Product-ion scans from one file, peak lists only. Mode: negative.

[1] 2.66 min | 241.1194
> (241.1193 999)

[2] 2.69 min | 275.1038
> (275.1039 999)

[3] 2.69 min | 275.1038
> (124.0279 309)
> (275.1040 999)

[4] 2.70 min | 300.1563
> (130.0873 419)
> (300.1590 999)

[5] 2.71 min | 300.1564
> (300.1564 999)

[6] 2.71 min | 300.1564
> (130.0874 445)
> (300.1589 999)

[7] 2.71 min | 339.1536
> (158.0823 999)
> (339.1539 555)

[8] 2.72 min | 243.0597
> (61.9880 871)
> (130.0875 261)
> (158.0824 999)
> (199.1816 256)
> (243.0604 256)

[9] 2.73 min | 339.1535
> (114.0923 58)
> (158.0821 999)
> (339.1535 277)

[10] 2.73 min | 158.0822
> (158.0822 999)

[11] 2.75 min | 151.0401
> (107.0504 999)
> (151.0403 51)

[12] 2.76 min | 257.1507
> (213.1610 999)
> (257.1513 674)

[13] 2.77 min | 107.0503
> (107.0503 999)

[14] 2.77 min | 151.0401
> (151.0400 999)

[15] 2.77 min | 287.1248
> (269.1147 999)

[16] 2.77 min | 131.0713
> (85.0658 999)
> (131.0714 663)

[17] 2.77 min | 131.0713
> (85.0658 999)
> (131.0714 693)

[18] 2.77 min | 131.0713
> (85.0659 999)
> (131.0714 794)

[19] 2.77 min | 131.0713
> (85.0659 999)
> (131.0714 628)

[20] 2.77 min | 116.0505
> (115.9209 90)
> (116.0507 999)

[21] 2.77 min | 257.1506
> (253.1557 999)
> (257.1506 668)

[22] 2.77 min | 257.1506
> (213.1609 928)
> (257.1508 999)

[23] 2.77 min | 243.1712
> (243.1712 999)

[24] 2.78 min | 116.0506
> (115.9207 169)
> (116.0506 999)

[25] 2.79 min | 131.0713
> (85.0658 999)
> (131.0712 452)

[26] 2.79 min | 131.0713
> (85.0658 999)
> (131.0714 406)

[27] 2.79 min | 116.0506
> (99.9258 66)
> (116.0506 999)

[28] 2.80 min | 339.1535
> (158.0823 999)
> (339.1538 523)

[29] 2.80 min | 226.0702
> (158.0823 999)
> (182.0822 68)

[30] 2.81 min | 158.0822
> (114.0925 259)
> (158.0823 999)

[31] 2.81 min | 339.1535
> (158.0823 999)
> (339.1539 562)

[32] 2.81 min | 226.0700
> (80.0504 116)
> (158.0824 999)
> (182.0820 120)

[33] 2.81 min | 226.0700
> (158.0822 999)
> (159.0854 71)
> (226.0700 37)

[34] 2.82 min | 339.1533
> (114.0924 28)
> (158.0822 999)
> (339.1537 597)

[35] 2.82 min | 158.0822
> (158.0822 999)

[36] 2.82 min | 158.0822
> (114.0925 246)
> (158.0822 999)

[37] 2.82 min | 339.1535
> (114.0925 69)
> (158.0823 999)
> (339.1538 217)

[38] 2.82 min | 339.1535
> (114.0925 77)
> (158.0823 999)
> (339.1537 242)

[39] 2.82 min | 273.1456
> (226.0705 504)
> (273.1456 999)

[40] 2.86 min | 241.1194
> (241.1195 999)

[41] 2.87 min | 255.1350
> (255.1349 999)

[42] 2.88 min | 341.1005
> (341.1004 999)

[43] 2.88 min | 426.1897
> (426.1898 999)

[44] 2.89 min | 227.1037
> (98.0248 999)
> (227.1040 273)

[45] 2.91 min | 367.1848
> (130.0874 409)
> (172.0980 999)
> (367.1851 664)

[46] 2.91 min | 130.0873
> (130.0873 999)

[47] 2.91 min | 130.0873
> (130.0873 999)

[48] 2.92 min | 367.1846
> (130.0873 389)
> (172.0979 999)
> (367.1851 669)

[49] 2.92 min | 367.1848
> (130.0873 108)
> (172.0979 999)
> (173.1009 93)
> (240.0853 28)
> (367.1848 29)

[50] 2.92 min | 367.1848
> (128.1083 51)
> (130.0875 999)
> (172.0982 771)
> (367.1852 247)

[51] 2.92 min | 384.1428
> (384.1429 999)
